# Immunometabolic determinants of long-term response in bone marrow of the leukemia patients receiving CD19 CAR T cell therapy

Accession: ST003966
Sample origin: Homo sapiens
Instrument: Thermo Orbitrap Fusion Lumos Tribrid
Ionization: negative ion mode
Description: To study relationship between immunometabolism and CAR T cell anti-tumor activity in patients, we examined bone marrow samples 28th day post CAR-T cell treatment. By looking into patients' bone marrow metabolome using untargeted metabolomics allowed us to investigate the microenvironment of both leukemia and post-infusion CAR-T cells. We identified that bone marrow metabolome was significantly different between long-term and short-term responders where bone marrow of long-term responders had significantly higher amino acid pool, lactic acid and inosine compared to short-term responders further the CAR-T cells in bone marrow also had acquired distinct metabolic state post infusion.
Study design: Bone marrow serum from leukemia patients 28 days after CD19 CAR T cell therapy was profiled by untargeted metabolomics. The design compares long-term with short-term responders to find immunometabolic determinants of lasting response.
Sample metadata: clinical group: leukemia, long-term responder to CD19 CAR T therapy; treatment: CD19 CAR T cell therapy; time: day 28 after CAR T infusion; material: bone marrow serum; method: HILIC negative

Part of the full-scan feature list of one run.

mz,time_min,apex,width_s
314.9787,10.18,1.7e5,128
215.9600,10.18,1.1e5,41
124.0404,10.22,1.1e5,20
73.0294,10.23,6.4e5,12
119.0349,10.24,2.1e5,3
78.9590,10.26,1.9e5,10
236.9713,10.27,1.7e5,151
233.9785,10.27,1.6e5,116
230.9802,10.27,1.6e5,116
87.0087,10.33,1.8e5,27
124.0404,10.37,1.1e5,19
129.0557,10.38,2.1e5,20
121.0294,10.39,2.5e5,4
121.0295,10.45,2.5e5,13
119.0349,10.46,2.1e5,21
78.9590,10.55,1.9e5,140
112.9885,10.59,1.4e5,8
115.0400,10.62,1.8e5,14
234.9758,10.63,4.3e5,158
121.0295,10.65,2.4e5,3
96.9698,10.69,2.9e5,2
129.0557,10.69,2.0e5,4
240.9696,10.83,1.0e5,69
73.0294,10.89,6.2e5,9
390.9648,10.95,2.3e5,68
352.9280,10.95,9.1e4,60
73.0294,10.96,6.3e5,7
220.9959,10.96,1.5e5,55
174.9925,10.97,1.0e5,67
219.0073,10.97,7.9e4,60
375.9958,10.97,7.2e4,37
218.0063,11.02,4.3e5,60
456.9958,11.02,1.6e5,47
276.9415,11.02,1.3e5,187
217.0125,11.06,9.7e4,47
217.0088,11.06,9.7e4,55
141.0214,11.06,7.1e4,88
299.0061,11.08,6.0e5,83
73.0294,11.09,6.3e5,11
381.0094,11.11,2.1e5,86
374.9923,11.12,6.2e5,44
121.0295,11.12,2.5e5,36
119.0349,11.12,2.2e5,51
247.0136,11.14,8.0e4,93
103.0400,11.16,3.8e5,87
87.0087,11.16,1.8e5,35
73.0294,11.21,6.4e5,5
101.0244,11.26,2.4e5,35
90.0281,11.30,1.5e5,3
124.0404,11.31,1.2e5,107
101.0244,11.34,2.3e5,4
121.0295,11.45,2.6e5,11
96.9698,11.49,2.3e5,3
129.0557,11.49,2.3e5,53
87.0087,11.53,1.9e5,4
151.0708,11.58,8.8e4,215
96.9698,11.59,2.3e5,5
87.0087,11.59,1.8e5,4
121.0295,11.62,2.6e5,6
101.0244,11.62,2.5e5,5
129.0557,11.62,2.4e5,4
115.0400,11.62,2.2e5,61
122.0247,11.62,8.6e4,210
73.0296,11.63,6.1e5,3
119.0349,11.64,2.0e5,6
101.0244,11.68,2.5e5,4
129.0557,11.71,2.4e5,5
248.9604,11.73,1.1e5,52
157.0870,11.74,1.6e5,404
73.0296,11.75,6.1e5,3
121.0295,11.75,2.7e5,7
101.0244,11.75,2.6e5,66
119.0349,11.75,2.1e5,35
129.0557,11.83,2.4e5,22
73.0294,11.87,7.1e5,7
73.0297,11.90,6.5e5,2
141.0218,11.95,7.4e4,26
285.9894,11.96,1.1e5,70
171.1027,12.01,3.9e5,439
132.8678,12.05,9.7e4,52
73.0294,12.06,7.6e5,8
96.9696,12.06,2.9e5,34
96.9698,12.12,2.7e5,3
223.0200,12.12,1.3e5,98
299.0298,12.15,1.1e5,80
127.0012,12.15,8.9e4,174
217.0266,12.15,7.3e4,95
129.0557,12.16,2.3e5,5
178.9727,12.16,1.1e5,83
121.0295,12.17,2.8e5,27
73.0295,12.24,8.1e5,7
87.0087,12.25,2.0e5,201
171.0275,12.25,1.2e5,85
73.0294,12.35,7.8e5,7
116.9285,12.37,1.0e6,7
286.9508,12.38,9.3e4,78
273.8911,12.42,7.7e4,53
116.9285,12.43,1.3e6,7
73.0294,12.60,8.4e5,16
73.0294,12.85,8.1e5,10
272.8832,12.95,1.3e5,74
336.9100,12.96,1.2e5,119
73.0296,12.98,8.2e5,2
396.9310,13.07,7.1e4,102
73.0296,13.09,8.1e5,2
73.0296,13.20,8.1e5,2
194.9059,13.20,5.5e5,90
286.9120,13.20,2.9e5,102
73.0297,13.29,7.8e5,2
195.9058,13.32,8.5e4,96
288.9090,13.33,1.2e5,106
250.9817,13.33,9.5e4,122
73.0297,13.38,8.3e5,2
73.0294,13.40,8.7e5,5
315.9277,13.40,8.3e4,112
210.9315,13.44,3.0e5,126
434.8616,13.44,1.2e5,95
293.8911,13.54,1.5e5,98
294.8883,13.58,1.1e5,103
73.0294,13.60,8.8e5,20
208.9346,13.60,7.2e5,121
370.8689,13.61,1.1e5,84
311.9017,13.62,8.4e4,94
310.9022,13.63,3.7e5,102
314.8735,13.63,1.2e5,98
209.9341,13.71,7.4e4,120
292.8915,13.72,8.0e5,104
374.8947,13.72,2.5e5,99
235.9536,13.81,8.5e4,112
73.0297,13.91,7.9e5,2
73.0297,13.95,8.6e5,2
73.0296,14.04,8.2e5,2
116.9286,14.35,1.4e6,2
253.2174,14.40,1.4e5,319
116.9287,14.44,1.5e6,2
113.9942,14.44,1.4e5,16
113.9942,14.53,1.7e5,5
93.0094,14.53,7.5e4,27
256.2364,14.54,5.6e5,183
116.9287,14.58,1.5e6,2
113.9942,14.63,2.4e5,11
73.0296,14.70,8.4e5,2
113.9942,14.78,2.5e5,6
144.0455,14.82,6.0e5,54
284.2676,14.84,7.4e5,139
294.1793,14.84,4.1e5,110
297.1530,14.85,7.9e5,105
121.0295,14.86,6.2e5,85
113.9942,14.86,2.6e5,3
73.0294,14.87,9.0e5,18
339.2000,14.88,8.3e5,110
113.9942,14.90,2.6e5,2
155.0018,14.92,8.7e5,131
242.1762,14.92,4.8e5,116
94.9806,14.92,3.3e5,142
182.9886,14.92,2.4e5,151
102.0097,14.92,1.0e5,9
119.0169,14.93,1.1e6,119
113.9942,14.94,2.8e5,4
326.1877,14.96,3.2e5,108
163.0765,14.96,2.6e5,109
95.0250,14.96,1.1e5,27
122.0328,14.96,7.0e4,86
179.0381,14.97,3.9e5,108
285.9998,14.97,3.0e5,33
233.1547,14.97,1.9e5,163
248.9733,14.97,8.1e4,85
158.9391,14.98,8.3e5,46
236.1054,14.98,6.3e5,110
129.0557,14.98,2.7e5,166
113.9889,14.98,1.8e5,285
166.0145,14.98,9.2e4,21
162.9824,14.98,7.9e4,308
